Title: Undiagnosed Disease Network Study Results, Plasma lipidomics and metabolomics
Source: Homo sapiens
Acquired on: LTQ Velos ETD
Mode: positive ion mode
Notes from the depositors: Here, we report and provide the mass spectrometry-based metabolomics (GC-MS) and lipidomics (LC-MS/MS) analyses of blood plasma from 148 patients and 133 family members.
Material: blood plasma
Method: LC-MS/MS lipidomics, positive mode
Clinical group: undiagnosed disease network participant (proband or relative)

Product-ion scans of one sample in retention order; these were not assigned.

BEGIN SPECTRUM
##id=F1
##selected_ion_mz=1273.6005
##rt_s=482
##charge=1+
581.2421 / 100
525.1813 / 23
637.3041 / 21
393.0845 / 7
469.0915 / 7
337.0250 / 5
211.9810 / 3
210.8301 / 3
201.1851 / 3
761.9760 / 3
END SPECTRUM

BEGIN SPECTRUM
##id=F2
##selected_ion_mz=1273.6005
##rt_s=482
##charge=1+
637.3248 / 100
581.2649 / 42
525.2070 / 15
469.1939 / 2
END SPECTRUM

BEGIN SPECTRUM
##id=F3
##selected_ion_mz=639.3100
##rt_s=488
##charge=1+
583.2487 / 100
527.1857 / 30
582.2458 / 20
639.3109 / 15
526.1832 / 14
394.0892 / 9
395.0912 / 6
393.0859 / 4
338.0268 / 3
337.0237 / 3
END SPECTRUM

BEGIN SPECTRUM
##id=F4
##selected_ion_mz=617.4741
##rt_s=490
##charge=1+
337.2558 / 100
339.2628 / 46
338.2709 / 6
599.6268 / 4
335.2789 / 2
END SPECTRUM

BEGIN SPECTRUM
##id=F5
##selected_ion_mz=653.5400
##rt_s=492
598.3420 / 100
637.3291 / 79
373.1098 / 9
595.5779 / 8
599.0457 / 8
635.3959 / 7
533.4527 / 7
542.2931 / 5
617.5159 / 5
593.2023 / 4
END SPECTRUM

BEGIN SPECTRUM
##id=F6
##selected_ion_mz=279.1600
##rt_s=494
205.0378 / 100
261.1949 / 94
243.1800 / 40
148.9994 / 29
137.0370 / 21
209.1413 / 20
165.1819 / 14
195.1049 / 14
223.1673 / 14
123.0842 / 14
END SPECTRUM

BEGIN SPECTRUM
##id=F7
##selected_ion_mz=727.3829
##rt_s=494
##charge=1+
669.3311 / 100
613.2686 / 85
369.1830 / 35
557.2114 / 15
313.1225 / 8
247.8917 / 7
242.0574 / 6
177.8877 / 6
402.1572 / 6
227.8703 / 5
END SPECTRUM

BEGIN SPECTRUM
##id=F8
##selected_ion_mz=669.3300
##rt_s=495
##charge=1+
369.1825 / 100
613.2696 / 97
557.2066 / 55
669.3320 / 46
313.1202 / 29
181.0262 / 17
283.1096 / 11
245.0937 / 8
501.1439 / 4
189.0312 / 3
END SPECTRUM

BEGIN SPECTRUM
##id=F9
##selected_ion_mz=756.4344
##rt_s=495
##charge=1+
613.2689 / 100
669.3314 / 100
369.1822 / 50
557.2064 / 29
313.1200 / 10
283.1092 / 4
181.0259 / 4
245.0938 / 2
END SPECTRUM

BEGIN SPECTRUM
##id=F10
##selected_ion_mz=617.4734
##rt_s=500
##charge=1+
337.2654 / 100
339.2699 / 36
532.3860 / 9
338.2327 / 5
599.5747 / 5
335.2781 / 3
END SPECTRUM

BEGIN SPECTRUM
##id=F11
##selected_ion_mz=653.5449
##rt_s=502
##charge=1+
635.4810 / 100
533.2997 / 72
373.2116 / 69
595.5560 / 54
609.5067 / 33
636.5936 / 25
511.0611 / 21
184.0397 / 15
186.0629 / 15
621.5270 / 14
END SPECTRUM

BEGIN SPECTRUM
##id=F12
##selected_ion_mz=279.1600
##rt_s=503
205.0167 / 100
261.1961 / 63
243.1859 / 27
149.0836 / 24
209.1272 / 17
137.1295 / 14
95.0406 / 13
223.2066 / 13
165.0790 / 11
123.1312 / 11
END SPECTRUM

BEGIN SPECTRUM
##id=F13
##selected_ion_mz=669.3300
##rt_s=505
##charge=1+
613.2692 / 100
369.1823 / 99
557.2062 / 54
669.3313 / 47
313.1200 / 28
181.0261 / 16
283.1096 / 12
245.0936 / 7
501.1438 / 4
383.1980 / 3
END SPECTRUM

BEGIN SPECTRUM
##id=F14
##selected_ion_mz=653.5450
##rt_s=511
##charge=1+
373.1732 / 100
635.5250 / 86
636.4968 / 58
593.3382 / 31
595.5505 / 29
597.3262 / 28
609.4440 / 22
525.3760 / 22
375.1062 / 20
621.4928 / 15
END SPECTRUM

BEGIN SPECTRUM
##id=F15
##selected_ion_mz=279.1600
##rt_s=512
205.0074 / 100
261.1790 / 70
243.2079 / 32
149.0142 / 25
223.1314 / 18
151.1341 / 15
137.0749 / 14
123.1019 / 14
195.1081 / 12
81.0844 / 10
END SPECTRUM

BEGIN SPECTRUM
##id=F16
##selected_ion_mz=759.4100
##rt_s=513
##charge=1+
401.2084 / 100
245.0933 / 17
701.3567 / 13
184.0733 / 12
241.0621 / 10
189.0313 / 4
677.4001 / 3
371.1990 / 3
164.9203 / 3
301.1567 / 2
END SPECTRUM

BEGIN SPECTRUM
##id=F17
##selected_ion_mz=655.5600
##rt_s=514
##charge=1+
375.1813 / 100
373.1661 / 29
377.1969 / 28
395.2073 / 19
637.4059 / 11
262.0481 / 8
651.9026 / 7
478.2495 / 6
371.7112 / 5
510.1539 / 5
END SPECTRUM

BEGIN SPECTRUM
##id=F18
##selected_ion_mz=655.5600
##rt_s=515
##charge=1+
375.1443 / 100
637.4538 / 52
377.2520 / 35
373.2312 / 35
638.4877 / 33
599.3187 / 29
595.4152 / 13
376.2611 / 9
597.4702 / 9
374.2524 / 7
END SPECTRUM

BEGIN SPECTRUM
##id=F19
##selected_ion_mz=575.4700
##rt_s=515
557.4868 / 100
403.3768 / 25
539.4689 / 16
389.3414 / 12
521.4526 / 7
387.3738 / 7
461.3917 / 6
556.6531 / 4
475.3965 / 4
459.4735 / 3
END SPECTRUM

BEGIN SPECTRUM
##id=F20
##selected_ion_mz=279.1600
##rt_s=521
205.0701 / 100
261.2421 / 65
243.2086 / 34
149.0123 / 30
223.1897 / 16
137.1167 / 16
209.1138 / 15
151.1225 / 13
165.1000 / 13
195.1176 / 13
END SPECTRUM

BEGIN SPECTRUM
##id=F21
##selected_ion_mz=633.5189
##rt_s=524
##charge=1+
355.2155 / 100
353.1995 / 92
373.2261 / 20
615.4299 / 16
351.1847 / 7
335.1879 / 6
495.9969 / 4
371.2089 / 4
431.9543 / 4
466.2555 / 3
END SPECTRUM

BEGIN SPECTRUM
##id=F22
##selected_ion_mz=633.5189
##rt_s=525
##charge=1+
355.1683 / 100
353.2019 / 84
615.4930 / 69
548.4653 / 10
373.2289 / 9
597.6423 / 9
351.3354 / 8
616.4953 / 8
601.4943 / 6
335.2643 / 6
END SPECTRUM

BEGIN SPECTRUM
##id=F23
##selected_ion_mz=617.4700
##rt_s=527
339.2419 / 100
337.2213 / 88
599.4551 / 10
335.1896 / 5
338.1785 / 3
319.1946 / 3
598.5220 / 2
END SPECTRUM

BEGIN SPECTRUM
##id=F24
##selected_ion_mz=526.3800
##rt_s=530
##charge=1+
184.0732 / 100
185.0768 / 40
186.0776 / 30
104.1067 / 4
508.3669 / 3
124.9997 / 2
END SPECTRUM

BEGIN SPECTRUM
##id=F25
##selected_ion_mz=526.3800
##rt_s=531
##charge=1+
508.3768 / 100
184.0526 / 79
185.0358 / 35
186.0374 / 23
507.4507 / 15
506.3922 / 4
END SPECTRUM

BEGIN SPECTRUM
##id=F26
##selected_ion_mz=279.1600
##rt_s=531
205.0047 / 100
261.1556 / 52
148.9811 / 26
243.1472 / 23
209.1075 / 10
151.1386 / 10
137.0058 / 9
223.0937 / 8
195.0524 / 7
165.1426 / 7
END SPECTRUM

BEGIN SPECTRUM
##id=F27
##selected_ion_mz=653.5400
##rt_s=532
373.1880 / 100
371.1732 / 13
391.1991 / 8
529.3926 / 3
116.1163 / 3
243.1615 / 3
354.9052 / 3
483.0239 / 3
174.2206 / 3
407.0196 / 3
END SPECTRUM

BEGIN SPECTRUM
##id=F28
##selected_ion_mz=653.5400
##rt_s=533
373.1831 / 100
635.4681 / 11
529.4149 / 10
636.5476 / 6
391.1978 / 6
595.4980 / 5
371.2888 / 3
645.5559 / 3
594.7157 / 2
337.2870 / 2
END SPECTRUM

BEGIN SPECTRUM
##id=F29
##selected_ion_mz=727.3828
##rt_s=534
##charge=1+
669.4876 / 100
668.7083 / 23
709.6464 / 16
667.3729 / 12
645.4272 / 11
613.3192 / 8
546.3927 / 8
642.4240 / 5
624.2722 / 5
686.4137 / 4
END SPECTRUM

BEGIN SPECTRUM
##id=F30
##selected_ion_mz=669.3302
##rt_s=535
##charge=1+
369.1825 / 100
613.2694 / 91
557.2064 / 56
669.3319 / 39
313.1202 / 33
181.0262 / 18
283.1096 / 12
245.0938 / 8
501.1440 / 4
383.1985 / 3
END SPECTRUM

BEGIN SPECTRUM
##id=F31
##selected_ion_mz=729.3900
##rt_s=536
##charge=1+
670.3412 / 100
669.5108 / 44
671.3937 / 29
711.7031 / 18
710.9617 / 17
614.3858 / 13
644.5095 / 13
693.4554 / 11
672.0535 / 8
682.7488 / 7
END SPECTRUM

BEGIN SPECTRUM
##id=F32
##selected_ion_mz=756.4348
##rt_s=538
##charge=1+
613.2689 / 100
669.3315 / 61
369.1822 / 51
557.2062 / 42
313.1201 / 20
283.1095 / 6
181.0258 / 5
245.0932 / 3
383.1971 / 2
501.1432 / 2
END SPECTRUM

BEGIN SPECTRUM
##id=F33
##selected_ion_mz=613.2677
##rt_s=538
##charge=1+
313.1200 / 100
557.2062 / 83
613.2691 / 38
369.1824 / 33
283.1094 / 13
245.0936 / 9
501.1439 / 9
181.0262 / 8
227.0467 / 6
189.0313 / 5
END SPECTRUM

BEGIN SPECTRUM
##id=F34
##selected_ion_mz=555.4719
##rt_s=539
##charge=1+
537.5096 / 100
519.3536 / 21
538.4241 / 20
497.4553 / 15
495.4220 / 10
407.3667 / 7
546.9916 / 6
523.4490 / 6
496.2875 / 6
520.4194 / 6
END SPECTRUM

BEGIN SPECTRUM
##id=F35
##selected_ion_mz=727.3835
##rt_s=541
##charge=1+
669.3616 / 100
651.6005 / 28
667.5723 / 24
708.6525 / 16
677.3044 / 10
691.7650 / 10
629.4156 / 9
709.7013 / 8
610.5276 / 6
510.4962 / 5
END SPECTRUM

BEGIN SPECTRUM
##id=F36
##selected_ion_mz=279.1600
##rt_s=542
205.0039 / 100
261.2402 / 33
148.9503 / 24
243.2002 / 15
137.1277 / 7
223.1796 / 7
151.1235 / 7
195.0850 / 5
209.0750 / 5
123.1033 / 5
END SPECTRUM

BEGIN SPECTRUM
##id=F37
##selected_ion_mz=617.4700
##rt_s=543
337.2846 / 100
339.2863 / 35
599.5180 / 10
335.2715 / 5
319.2686 / 3
338.2527 / 2
END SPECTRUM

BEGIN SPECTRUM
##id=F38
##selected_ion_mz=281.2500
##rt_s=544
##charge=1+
263.2200 / 100
245.2379 / 37
155.1190 / 10
179.1717 / 9
197.1640 / 8
97.0742 / 6
207.2158 / 6
111.0816 / 6
221.1915 / 6
165.1196 / 6
END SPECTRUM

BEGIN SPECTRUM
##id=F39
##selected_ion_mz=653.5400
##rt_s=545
373.2106 / 100
529.3892 / 27
635.5493 / 21
595.5760 / 14
636.5681 / 11
571.3510 / 7
391.1022 / 7
530.4934 / 7
569.4052 / 5
371.1855 / 4
END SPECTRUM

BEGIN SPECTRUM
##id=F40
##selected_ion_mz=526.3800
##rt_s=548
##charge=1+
184.0733 / 100
104.1068 / 39
185.0770 / 35
526.3776 / 23
186.0778 / 22
105.1101 / 12
508.3671 / 11
507.3646 / 4
END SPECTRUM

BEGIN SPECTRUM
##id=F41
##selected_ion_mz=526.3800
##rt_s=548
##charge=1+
507.4253 / 100
508.4045 / 49
184.1015 / 25
185.0923 / 8
186.1055 / 3
END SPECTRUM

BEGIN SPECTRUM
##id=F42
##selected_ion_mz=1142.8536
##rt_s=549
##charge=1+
546.3717 / 100
524.4467 / 14
487.3688 / 12
619.5416 / 3
END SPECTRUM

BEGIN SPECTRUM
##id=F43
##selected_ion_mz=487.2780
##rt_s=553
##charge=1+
487.2724 / 100
341.2910 / 31
146.9352 / 27
443.3531 / 10
363.3075 / 5
469.3911 / 3
342.2794 / 1
468.3770 / 1
END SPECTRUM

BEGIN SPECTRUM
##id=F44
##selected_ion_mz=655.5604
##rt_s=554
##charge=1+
524.3705 / 100
184.0732 / 75
104.1067 / 46
506.3602 / 14
375.1850 / 4
258.1135 / 3
528.7319 / 3
314.2900 / 3
242.0443 / 3
484.1508 / 3
END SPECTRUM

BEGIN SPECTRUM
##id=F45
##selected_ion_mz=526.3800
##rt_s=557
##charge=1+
184.0732 / 100
104.1068 / 48
185.0770 / 38
526.3773 / 33
186.0776 / 26
508.3663 / 15
105.1100 / 15
343.3110 / 2
106.1103 / 2
END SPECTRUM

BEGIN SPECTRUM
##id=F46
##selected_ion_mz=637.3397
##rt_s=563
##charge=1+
353.1873 / 100
637.3431 / 98
581.2832 / 94
525.2215 / 23
165.0311 / 15
297.1247 / 11
241.0621 / 7
581.2004 / 7
525.1675 / 4
393.0859 / 4
END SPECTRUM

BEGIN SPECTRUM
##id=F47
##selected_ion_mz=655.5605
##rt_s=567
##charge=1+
375.1812 / 100
373.1654 / 31
128.9534 / 12
393.1922 / 11
262.0512 / 10
357.1712 / 9
473.5081 / 7
146.8326 / 7
133.0533 / 7
649.8221 / 6
END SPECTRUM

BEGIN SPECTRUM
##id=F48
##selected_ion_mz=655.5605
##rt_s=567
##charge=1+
375.1095 / 100
373.1518 / 64
637.4542 / 33
638.3614 / 30
597.4541 / 26
595.3627 / 23
570.3643 / 21
573.2184 / 19
594.2892 / 12
262.0741 / 12
END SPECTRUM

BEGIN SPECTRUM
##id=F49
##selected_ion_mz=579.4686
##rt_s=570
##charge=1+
561.5315 / 100
391.4138 / 32
377.3978 / 17
543.5173 / 13
560.5804 / 9
171.0938 / 6
185.0719 / 5
403.3877 / 4
421.4285 / 3
419.4809 / 3
END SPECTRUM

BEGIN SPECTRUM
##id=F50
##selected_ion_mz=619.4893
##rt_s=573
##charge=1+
339.2227 / 100
619.4860 / 91
337.2288 / 6
601.4573 / 3
338.2882 / 2
END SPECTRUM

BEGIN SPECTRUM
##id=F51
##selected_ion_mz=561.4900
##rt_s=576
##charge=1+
543.5128 / 100
525.4731 / 41
419.3979 / 19
449.3546 / 18
463.3676 / 16
542.5025 / 15
431.4086 / 15
417.3744 / 12
405.4060 / 12
433.4096 / 9
END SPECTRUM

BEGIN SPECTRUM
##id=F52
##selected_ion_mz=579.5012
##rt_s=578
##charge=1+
561.5124 / 100
391.3885 / 17
543.4855 / 10
377.3669 / 10
171.0633 / 6
560.5734 / 6
407.4185 / 4
437.4170 / 3
525.4767 / 3
185.0768 / 3
END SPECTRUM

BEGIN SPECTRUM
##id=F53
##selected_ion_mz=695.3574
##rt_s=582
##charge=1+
637.4832 / 100
620.8857 / 77
677.5035 / 50
636.7919 / 39
621.7115 / 36
651.1895 / 34
575.4437 / 32
597.6887 / 24
659.4576 / 22
605.3157 / 22
END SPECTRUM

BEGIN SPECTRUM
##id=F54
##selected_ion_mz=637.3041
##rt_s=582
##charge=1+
637.3027 / 100
581.2387 / 20
393.0550 / 13
336.9958 / 5
525.1547 / 5
469.1940 / 3
413.0988 / 2
449.1891 / 1
363.1762 / 1
307.1139 / 1
END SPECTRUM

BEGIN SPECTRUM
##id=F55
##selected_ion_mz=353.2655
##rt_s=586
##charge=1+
335.2240 / 100
293.2902 / 33
266.2918 / 31
279.2942 / 25
237.2397 / 21
317.2959 / 20
336.2149 / 19
294.3606 / 18
207.2504 / 18
307.3656 / 16
END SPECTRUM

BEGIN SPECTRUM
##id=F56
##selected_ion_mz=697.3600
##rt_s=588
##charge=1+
637.4507 / 100
639.5458 / 61
638.3215 / 57
615.3640 / 34
612.4389 / 19
679.5576 / 18
577.6398 / 18
680.6000 / 17
616.2323 / 13
599.5786 / 12
END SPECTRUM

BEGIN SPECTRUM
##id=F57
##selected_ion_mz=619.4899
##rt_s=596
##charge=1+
339.2641 / 100
601.5255 / 10
341.2054 / 5
340.2448 / 4
337.3582 / 3
END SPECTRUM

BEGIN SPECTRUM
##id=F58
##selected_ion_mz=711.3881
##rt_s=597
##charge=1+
653.4150 / 100
652.7999 / 27
369.2072 / 23
651.3447 / 7
629.5303 / 4
613.5934 / 3
597.4653 / 3
447.2748 / 2
626.5245 / 2
693.5304 / 2
END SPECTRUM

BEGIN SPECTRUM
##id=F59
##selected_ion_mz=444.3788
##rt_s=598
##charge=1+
347.3890 / 100
426.3952 / 91
427.2562 / 81
356.6543 / 76
363.0626 / 75
401.4410 / 73
388.3314 / 56
325.1224 / 54
342.3521 / 52
286.2722 / 50
END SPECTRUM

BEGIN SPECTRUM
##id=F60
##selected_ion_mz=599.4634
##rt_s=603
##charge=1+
599.4709 / 100
581.4622 / 18
321.2259 / 7
499.3818 / 4
567.4343 / 3
319.2045 / 2
582.4606 / 2
541.3000 / 1
301.1649 / 1
457.3763 / 1
END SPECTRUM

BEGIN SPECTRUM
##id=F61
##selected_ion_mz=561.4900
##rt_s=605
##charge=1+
543.4319 / 100
525.4304 / 27
502.2647 / 14
449.3111 / 13
419.3467 / 12
405.3188 / 11
463.3402 / 11
431.4122 / 10
542.4448 / 9
417.3827 / 8
END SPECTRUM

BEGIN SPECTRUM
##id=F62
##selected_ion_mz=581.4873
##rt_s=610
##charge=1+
563.4879 / 100
562.4536 / 63
525.1741 / 51
545.4767 / 35
527.5192 / 11
544.5790 / 7
546.5994 / 6
522.8423 / 6
499.1622 / 6
564.3559 / 6
END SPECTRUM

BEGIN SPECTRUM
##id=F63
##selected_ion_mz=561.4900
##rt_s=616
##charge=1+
543.4998 / 100
525.4830 / 35
449.3678 / 18
419.3980 / 15
431.3661 / 13
463.4214 / 13
405.3607 / 11
544.5380 / 10
417.3900 / 9
433.4080 / 9
END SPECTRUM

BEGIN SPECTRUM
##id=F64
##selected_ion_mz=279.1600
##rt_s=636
205.0246 / 100
261.1531 / 26
148.9585 / 23
243.2418 / 16
209.1838 / 9
137.1731 / 7
151.1002 / 7
223.1181 / 7
195.1709 / 6
165.1252 / 5
END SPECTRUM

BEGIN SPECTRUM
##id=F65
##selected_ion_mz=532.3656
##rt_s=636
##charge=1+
513.4292 / 100
118.9283 / 56
478.7037 / 56
258.0370 / 52
165.0913 / 52
189.1224 / 51
291.2293 / 49
421.8770 / 47
112.0919 / 47
336.7192 / 46
END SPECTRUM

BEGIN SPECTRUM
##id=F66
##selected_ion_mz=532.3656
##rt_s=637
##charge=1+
514.3749 / 100
515.3404 / 85
513.3987 / 47
495.4640 / 34
447.2382 / 30
496.4774 / 29
474.3499 / 19
472.3700 / 12
357.1996 / 12
389.4143 / 11
END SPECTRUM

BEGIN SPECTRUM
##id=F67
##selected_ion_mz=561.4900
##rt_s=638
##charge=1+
543.4979 / 100
474.3130 / 42
525.4844 / 38
561.4940 / 21
449.3707 / 16
419.3893 / 16
431.3387 / 15
463.4140 / 12
417.3620 / 11
405.4146 / 10
END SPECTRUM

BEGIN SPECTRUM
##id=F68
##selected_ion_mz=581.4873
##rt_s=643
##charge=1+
563.5385 / 100
545.5219 / 19
525.1781 / 17
562.7117 / 13
302.2539 / 4
527.4846 / 4
546.5876 / 4
526.1911 / 4
301.2022 / 4
409.4578 / 3
END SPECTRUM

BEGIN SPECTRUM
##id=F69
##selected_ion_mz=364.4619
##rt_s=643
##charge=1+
346.4110 / 100
347.2193 / 65
336.2853 / 21
185.0252 / 19
272.3174 / 18
203.0546 / 16
304.2195 / 15
308.2888 / 14
227.1289 / 14
307.1068 / 13
END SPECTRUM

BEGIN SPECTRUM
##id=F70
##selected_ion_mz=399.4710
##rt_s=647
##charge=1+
299.0770 / 100
358.3888 / 96
381.2593 / 27
199.0554 / 19
311.2450 / 13
376.3714 / 12
296.3196 / 9
255.2137 / 7
353.3198 / 7
382.2820 / 6
END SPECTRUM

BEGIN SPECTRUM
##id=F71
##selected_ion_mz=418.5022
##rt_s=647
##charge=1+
358.4449 / 100
376.4554 / 45
377.4588 / 12
END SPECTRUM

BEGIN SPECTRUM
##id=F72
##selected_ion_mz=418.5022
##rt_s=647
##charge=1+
358.4118 / 100
376.3627 / 14
401.3231 / 7
377.3551 / 4
400.4154 / 4
END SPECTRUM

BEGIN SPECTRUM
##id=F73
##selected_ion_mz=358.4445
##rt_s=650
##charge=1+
340.2518 / 100
341.2277 / 94
242.2137 / 40
283.2537 / 38
300.1710 / 27
199.0569 / 25
292.3572 / 22
255.0920 / 22
304.3312 / 18
235.2379 / 18
END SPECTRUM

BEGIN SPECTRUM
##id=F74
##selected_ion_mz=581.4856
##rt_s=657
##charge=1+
563.4563 / 100
545.4901 / 17
525.1892 / 16
562.5335 / 10
302.1943 / 7
523.2681 / 5
527.5005 / 4
496.2079 / 4
303.2426 / 3
544.7949 / 3
END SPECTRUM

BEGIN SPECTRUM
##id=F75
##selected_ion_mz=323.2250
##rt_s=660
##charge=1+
305.2492 / 100
263.2889 / 21
287.3063 / 15
306.2030 / 13
235.1835 / 11
239.1657 / 10
195.2151 / 8
249.2660 / 7
281.2410 / 7
278.2835 / 6
END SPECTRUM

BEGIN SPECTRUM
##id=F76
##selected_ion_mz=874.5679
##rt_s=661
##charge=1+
789.3795 / 100
792.6069 / 91
857.1326 / 64
577.6113 / 55
816.5500 / 41
575.5470 / 40
793.2765 / 33
815.5565 / 33
814.4980 / 32
601.5630 / 28
END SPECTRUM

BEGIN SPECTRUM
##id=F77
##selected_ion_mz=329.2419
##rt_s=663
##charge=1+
311.2833 / 100
253.0392 / 52
268.3097 / 28
250.9921 / 20
312.2375 / 19
271.0782 / 17
269.2051 / 13
255.2366 / 11
213.0549 / 10
270.1483 / 10
END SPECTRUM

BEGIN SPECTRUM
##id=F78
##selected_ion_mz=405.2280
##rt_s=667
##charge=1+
387.3806 / 100
293.3120 / 32
307.3417 / 31
388.3437 / 23
279.2647 / 18
263.3229 / 17
369.3777 / 17
123.1548 / 13
386.6959 / 12
345.2569 / 12
END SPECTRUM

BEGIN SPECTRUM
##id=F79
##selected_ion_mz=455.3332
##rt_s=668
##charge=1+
437.2242 / 100
371.1196 / 56
438.2613 / 44
397.3169 / 40
395.3028 / 30
352.2962 / 26
396.3984 / 15
411.3659 / 14
412.3311 / 13
372.9243 / 13
END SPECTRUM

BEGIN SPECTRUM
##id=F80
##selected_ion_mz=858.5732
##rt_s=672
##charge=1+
773.4039 / 100
777.3419 / 54
776.5201 / 39
840.5051 / 39
799.6501 / 38
774.3652 / 30
815.0386 / 22
742.4647 / 21
841.4788 / 20
798.2772 / 20
END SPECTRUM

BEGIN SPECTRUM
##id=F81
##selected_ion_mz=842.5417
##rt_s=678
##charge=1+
757.2953 / 100
760.3856 / 96
786.4807 / 88
761.4071 / 46
784.4658 / 41
782.3437 / 39
728.4360 / 39
783.3024 / 31
604.4127 / 31
758.3509 / 29
END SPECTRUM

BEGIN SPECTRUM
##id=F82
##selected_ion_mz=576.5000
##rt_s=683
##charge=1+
559.4393 / 100
279.1570 / 17
558.4867 / 16
541.4236 / 6
295.1533 / 3
557.4543 / 3
452.3560 / 3
523.4912 / 2
540.4341 / 2
END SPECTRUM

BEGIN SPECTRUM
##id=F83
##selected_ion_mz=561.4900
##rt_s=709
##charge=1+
543.5015 / 100
525.4861 / 37
542.5090 / 30
419.4103 / 18
463.4247 / 18
487.2403 / 17
449.3703 / 16
417.4124 / 15
431.4041 / 14
524.5257 / 13
END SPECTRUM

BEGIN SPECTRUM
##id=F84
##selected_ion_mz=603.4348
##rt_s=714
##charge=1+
324.1823 / 100
325.1802 / 87
323.1937 / 75
322.2490 / 29
321.2418 / 25
585.5372 / 16
267.1661 / 11
584.5318 / 9
521.2089 / 4
543.4485 / 3
END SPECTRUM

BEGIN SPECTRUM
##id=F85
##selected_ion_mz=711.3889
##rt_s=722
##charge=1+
626.4211 / 100
625.4160 / 21
454.2913 / 12
653.3298 / 6
128.9531 / 5
283.1085 / 5
457.2286 / 4
653.4599 / 3
455.3017 / 3
395.8534 / 2
END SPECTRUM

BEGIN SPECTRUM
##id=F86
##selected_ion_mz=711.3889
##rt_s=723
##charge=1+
653.3530 / 100
626.5114 / 97
625.4519 / 50
629.3622 / 8
693.5751 / 7
651.3602 / 6
454.3018 / 6
457.2128 / 5
694.5468 / 5
455.3882 / 5
END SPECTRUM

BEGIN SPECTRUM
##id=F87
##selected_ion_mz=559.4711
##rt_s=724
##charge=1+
541.4786 / 100
523.4598 / 48
559.4669 / 46
417.4594 / 20
475.3175 / 13
461.3543 / 12
375.3020 / 12
489.3939 / 12
403.3593 / 11
542.4936 / 11
END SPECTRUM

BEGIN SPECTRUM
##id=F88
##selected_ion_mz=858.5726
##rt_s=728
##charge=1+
773.6030 / 100
798.2205 / 63
802.6657 / 60
799.7811 / 55
840.8411 / 53
776.3696 / 50
640.2147 / 46
511.2398 / 42
777.4396 / 41
772.8002 / 39
END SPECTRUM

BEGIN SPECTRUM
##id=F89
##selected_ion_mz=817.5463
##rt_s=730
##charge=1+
632.2185 / 100
576.2158 / 89
688.2623 / 19
219.0987 / 9
630.9079 / 4
575.0644 / 3
END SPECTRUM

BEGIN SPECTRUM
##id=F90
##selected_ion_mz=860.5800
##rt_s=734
778.4097 / 100
775.5977 / 92
842.6606 / 49
802.4078 / 47
800.4722 / 41
779.4111 / 40
843.6934 / 25
801.5505 / 19
803.4042 / 19
724.6643 / 18
END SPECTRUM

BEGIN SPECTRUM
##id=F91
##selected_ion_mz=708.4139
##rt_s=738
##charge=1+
621.3101 / 100
509.1848 / 31
565.2471 / 10
335.1772 / 8
279.1137 / 6
453.1218 / 6
433.1531 / 6
271.2056 / 5
626.4273 / 3
215.1439 / 3
END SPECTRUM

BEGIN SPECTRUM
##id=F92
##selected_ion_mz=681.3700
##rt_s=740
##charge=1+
622.4008 / 100
623.4193 / 70
621.4124 / 66
607.4402 / 31
618.5771 / 19
599.3249 / 17
596.3358 / 16
637.2620 / 16
561.4130 / 15
662.6080 / 15
END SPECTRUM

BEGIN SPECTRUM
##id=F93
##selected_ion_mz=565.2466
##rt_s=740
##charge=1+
104.1067 / 100
184.0732 / 23
509.1843 / 20
223.0517 / 16
279.1143 / 15
453.1232 / 13
271.2055 / 9
565.2482 / 9
215.1429 / 8
105.1101 / 5
END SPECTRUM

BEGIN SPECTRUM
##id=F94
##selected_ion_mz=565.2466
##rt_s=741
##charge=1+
509.1838 / 100
335.1747 / 22
271.1710 / 11
453.2258 / 8
279.1555 / 6
215.1751 / 5
241.2076 / 4
547.5703 / 3
END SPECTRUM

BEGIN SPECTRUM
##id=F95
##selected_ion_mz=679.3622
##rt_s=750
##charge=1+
619.3837 / 100
621.4335 / 76
661.2256 / 50
597.0646 / 45
662.4525 / 36
594.5157 / 16
623.4113 / 12
616.3326 / 9
670.5312 / 8
620.5137 / 8
END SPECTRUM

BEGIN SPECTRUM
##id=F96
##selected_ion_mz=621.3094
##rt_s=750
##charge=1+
621.3120 / 100
509.1850 / 71
271.2054 / 49
279.1145 / 41
184.0732 / 41
453.1221 / 35
223.0518 / 27
335.1768 / 26
433.1539 / 25
215.1429 / 23
END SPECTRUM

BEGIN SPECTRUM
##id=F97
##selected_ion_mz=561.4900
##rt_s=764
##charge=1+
543.5314 / 100
525.5071 / 32
449.4254 / 17
419.4028 / 16
417.3965 / 14
463.5209 / 14
405.4685 / 13
431.4010 / 13
477.3087 / 10
544.5534 / 10
END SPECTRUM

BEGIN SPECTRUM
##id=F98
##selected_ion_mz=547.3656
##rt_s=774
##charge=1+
529.5128 / 100
528.5270 / 21
530.4027 / 14
487.5367 / 7
539.3044 / 6
419.2999 / 6
262.3134 / 6
511.4962 / 5
462.9225 / 5
497.4742 / 5
END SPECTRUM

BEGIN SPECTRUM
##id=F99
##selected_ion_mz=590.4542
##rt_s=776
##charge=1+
572.5069 / 100
573.4745 / 67
590.4460 / 64
530.3729 / 16
509.0114 / 14
508.0167 / 9
571.8058 / 9
532.5910 / 9
505.0349 / 8
533.3787 / 8
END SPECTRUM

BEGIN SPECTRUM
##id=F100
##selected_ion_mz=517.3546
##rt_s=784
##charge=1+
499.4689 / 100
481.4861 / 14
457.3465 / 12
431.7572 / 7
434.9490 / 6
498.5691 / 6
459.3372 / 5
387.3316 / 5
405.1817 / 5
419.4672 / 4
END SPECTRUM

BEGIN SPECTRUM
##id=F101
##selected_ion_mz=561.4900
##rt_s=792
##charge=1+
543.5154 / 100
525.4809 / 35
419.3857 / 15
405.4033 / 15
449.4324 / 14
391.2994 / 13
463.4647 / 13
417.3349 / 12
431.4485 / 11
307.2466 / 11
END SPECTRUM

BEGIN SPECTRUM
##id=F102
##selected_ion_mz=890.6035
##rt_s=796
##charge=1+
808.3776 / 100
805.3628 / 99
833.3141 / 46
832.3104 / 42
830.3647 / 33
873.5125 / 33
806.2438 / 31
846.5452 / 26
872.6995 / 18
831.5076 / 18
END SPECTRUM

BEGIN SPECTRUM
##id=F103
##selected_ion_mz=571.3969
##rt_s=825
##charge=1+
553.3977 / 100
489.0844 / 65
554.3660 / 60
511.1042 / 45
487.1475 / 31
413.2713 / 30
486.2634 / 24
311.3181 / 24
562.6447 / 22
272.2889 / 21
END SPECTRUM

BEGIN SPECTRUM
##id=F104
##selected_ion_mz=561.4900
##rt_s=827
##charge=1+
543.4503 / 100
525.3746 / 34
449.2602 / 19
419.2898 / 18
544.4800 / 16
431.4685 / 13
405.4274 / 11
463.3864 / 10
307.1561 / 10
417.3601 / 9
END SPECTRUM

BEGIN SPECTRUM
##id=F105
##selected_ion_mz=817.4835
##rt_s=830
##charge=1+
283.0259 / 100
535.4861 / 31
557.4709 / 26
575.5071 / 5
265.0237 / 3
547.2642 / 2
END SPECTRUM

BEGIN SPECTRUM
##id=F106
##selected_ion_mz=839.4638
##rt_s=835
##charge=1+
286.9322 / 100
720.5632 / 10
569.2682 / 6
821.5628 / 4
760.4962 / 2
407.1659 / 2
END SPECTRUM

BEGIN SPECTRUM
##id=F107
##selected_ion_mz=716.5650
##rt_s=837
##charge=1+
698.5125 / 100
631.1408 / 37
659.3850 / 25
699.6585 / 25
635.3176 / 22
632.3774 / 16
536.5250 / 16
634.0403 / 13
282.2479 / 12
658.3087 / 12
END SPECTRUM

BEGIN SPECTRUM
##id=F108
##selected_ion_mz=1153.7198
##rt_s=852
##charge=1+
1153.7158 / 100
1068.3788 / 34
1069.2374 / 30
1094.6365 / 29
1135.4548 / 28
1072.5203 / 25
992.3134 / 21
1093.6958 / 21
705.4012 / 20
1111.0114 / 19
END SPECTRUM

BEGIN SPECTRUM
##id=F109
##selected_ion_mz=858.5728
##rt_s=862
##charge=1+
773.4695 / 100
798.4311 / 59
800.6555 / 59
713.6140 / 36
799.4512 / 35
828.0035 / 26
840.7175 / 22
776.4055 / 22
777.2903 / 19
712.4664 / 18
END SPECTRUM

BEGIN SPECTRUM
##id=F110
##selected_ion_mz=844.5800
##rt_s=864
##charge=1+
786.4597 / 100
784.6418 / 70
759.3954 / 68
788.4793 / 52
644.4253 / 46
785.5089 / 44
800.4703 / 38
763.3829 / 32
264.2331 / 31
520.4215 / 30
END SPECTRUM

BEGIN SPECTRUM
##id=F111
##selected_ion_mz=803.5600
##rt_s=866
219.1742 / 100
220.1776 / 75
221.1806 / 16
184.0730 / 4
END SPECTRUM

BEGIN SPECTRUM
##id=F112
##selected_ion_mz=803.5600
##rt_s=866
219.1220 / 100
220.1279 / 78
786.4767 / 42
221.1089 / 18
730.4896 / 9
785.3484 / 9
203.1072 / 8
204.1248 / 5
729.5172 / 5
562.1629 / 3
END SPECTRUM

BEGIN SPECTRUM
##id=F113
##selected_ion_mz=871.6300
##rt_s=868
786.4426 / 100
219.1772 / 36
827.3050 / 28
813.5781 / 23
812.7161 / 23
811.3704 / 23
787.3976 / 18
853.5674 / 17
789.0574 / 13
789.6708 / 11
END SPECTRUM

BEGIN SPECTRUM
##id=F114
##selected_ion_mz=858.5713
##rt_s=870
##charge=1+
773.4553 / 100
798.4384 / 87
822.5373 / 53
776.6132 / 52
640.3325 / 48
799.4690 / 41
800.5880 / 40
740.4257 / 29
520.2590 / 29
713.6030 / 27
END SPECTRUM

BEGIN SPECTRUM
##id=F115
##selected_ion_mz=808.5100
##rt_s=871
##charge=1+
808.5136 / 100
370.1736 / 44
589.3438 / 34
371.1768 / 32
152.0066 / 20
588.3405 / 14
219.1744 / 12
241.1563 / 11
590.3459 / 9
220.1776 / 6
END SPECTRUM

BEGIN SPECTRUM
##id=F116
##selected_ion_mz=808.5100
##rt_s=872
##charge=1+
589.3312 / 100
370.1036 / 51
588.3097 / 39
371.1422 / 39
590.3117 / 25
241.1357 / 9
372.2030 / 7
749.5261 / 5
242.0785 / 5
END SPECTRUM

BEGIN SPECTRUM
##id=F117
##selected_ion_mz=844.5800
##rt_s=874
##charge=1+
759.3204 / 100
502.5574 / 81
724.7612 / 67
264.2260 / 63
826.6555 / 60
520.6393 / 55
763.1390 / 48
786.5742 / 47
785.6118 / 43
784.9250 / 39
END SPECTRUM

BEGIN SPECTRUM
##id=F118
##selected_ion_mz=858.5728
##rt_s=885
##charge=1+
840.5436 / 100
798.5770 / 92
776.3026 / 91
799.5942 / 85
777.2711 / 76
800.4602 / 72
773.2299 / 66
826.5558 / 54
715.5112 / 50
741.3558 / 41
END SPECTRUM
